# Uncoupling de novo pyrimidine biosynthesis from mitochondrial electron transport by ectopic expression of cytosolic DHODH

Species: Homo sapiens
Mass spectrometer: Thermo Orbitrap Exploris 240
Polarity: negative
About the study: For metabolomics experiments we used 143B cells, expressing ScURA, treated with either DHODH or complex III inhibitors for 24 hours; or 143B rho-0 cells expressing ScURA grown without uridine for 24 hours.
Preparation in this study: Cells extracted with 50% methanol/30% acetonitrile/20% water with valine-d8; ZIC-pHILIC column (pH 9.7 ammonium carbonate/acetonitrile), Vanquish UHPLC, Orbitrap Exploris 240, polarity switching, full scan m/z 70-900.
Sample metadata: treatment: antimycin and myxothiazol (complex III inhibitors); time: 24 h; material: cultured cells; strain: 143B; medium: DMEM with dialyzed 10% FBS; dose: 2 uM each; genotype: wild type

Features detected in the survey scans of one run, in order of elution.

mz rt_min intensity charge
156.946 15.11 6.0e5 -
61.001 15.11 4.7e5 -
681.752 15.11 3.4e5 -
199.170 15.11 2.8e5 -
96.009 15.11 1.3e5 -
728.727 15.11 1.1e5 -
629.770 15.11 7.9e4 -
522.806 15.13 5.7e5 -
595.784 15.13 2.8e5 -
583.775 15.13 2.2e5 -
795.705 15.13 1.8e5 -
166.957 15.14 1.6e6 -
603.771 15.14 2.5e5 -
568.784 15.14 1.9e5 -
409.854 15.14 1.7e5 -
82.030 15.14 1.5e5 -
633.752 15.14 1.2e5 -
246.942 15.14 1.2e5 -
628.770 15.16 7.2e5 -
409.356 15.16 1.3e5 -
670.762 15.16 1.3e5 -
78.959 15.17 3.9e5 -
642.777 15.17 1.4e5 -
620.783 15.19 4.5e5 -
593.782 15.19 3.8e5 -
401.870 15.19 2.4e5 -
662.774 15.19 1.5e5 -
100.002 15.19 1.2e5 -
408.854 15.20 1.0e6 -
840.698 15.20 5.1e5 -
393.863 15.20 3.5e5 -
546.824 15.20 3.4e5 -
632.792 15.20 2.8e5 -
754.731 15.20 2.6e5 -
738.756 15.20 2.0e5 -
780.712 15.20 1.6e5 -
506.832 15.22 5.7e5 -
824.724 15.22 4.9e5 -
461.836 15.22 3.3e5 -
746.744 15.22 3.2e5 -
587.797 15.22 3.2e5 -
693.761 15.22 3.0e5 -
752.727 15.22 2.8e5 -
787.716 15.22 1.9e5 -
807.712 15.22 1.8e5 -
691.760 15.22 1.8e5 -
440.860 15.23 9.4e5 -
559.814 15.23 3.2e5 -
567.801 15.23 2.5e5 -
699.747 15.23 2.4e5 -
805.712 15.23 2.3e5 -
560.797 15.23 2.3e5 -
638.778 15.23 2.1e5 -
314.900 15.23 1.9e5 -
401.369 15.23 1.3e5 -
832.712 15.23 1.2e5 -
347.885 15.25 9.3e5 -
156.946 15.25 6.3e5 -
61.000 15.25 5.4e5 -
605.792 15.25 2.6e5 -
342.882 15.25 2.0e5 -
320.885 15.25 1.8e5 -
368.383 15.25 1.5e5 -
612.796 15.27 7.8e5 -
355.872 15.27 6.5e5 -
61.000 15.27 5.2e5 -
575.788 15.27 3.4e5 -
495.805 15.27 2.7e5 -
666.761 15.27 2.4e5 -
779.730 15.27 2.3e5 -
579.810 15.27 2.2e5 -
682.735 15.27 1.5e5 -
526.828 15.27 1.4e5 -
367.881 15.28 1.0e6 -
487.818 15.28 4.5e5 -
585.795 15.28 2.5e5 -
719.743 15.28 2.4e5 -
426.849 15.30 5.3e5 -
479.831 15.30 4.7e5 -
701.748 15.30 3.1e5 -
613.779 15.30 2.9e5 -
726.747 15.30 2.6e5 -
665.778 15.30 2.5e5 -
711.756 15.30 2.1e5 -
499.827 15.30 2.0e5 -
629.770 15.30 1.1e5 -
734.734 15.31 4.4e5 -
529.809 15.31 2.0e5 -
61.007 15.31 1.8e5 -
404.869 15.31 1.4e5 -
157.087 15.31 1.3e5 -
61.000 15.33 5.2e5 -
340.881 15.33 3.3e5 -
658.774 15.33 2.2e5 -
299.026 15.33 8.1e4 -
646.765 15.34 3.7e5 -
685.774 15.34 1.8e5 -
453.849 15.34 1.6e5 -
728.728 15.34 1.4e5 -
196.939 15.36 2.1e6 -
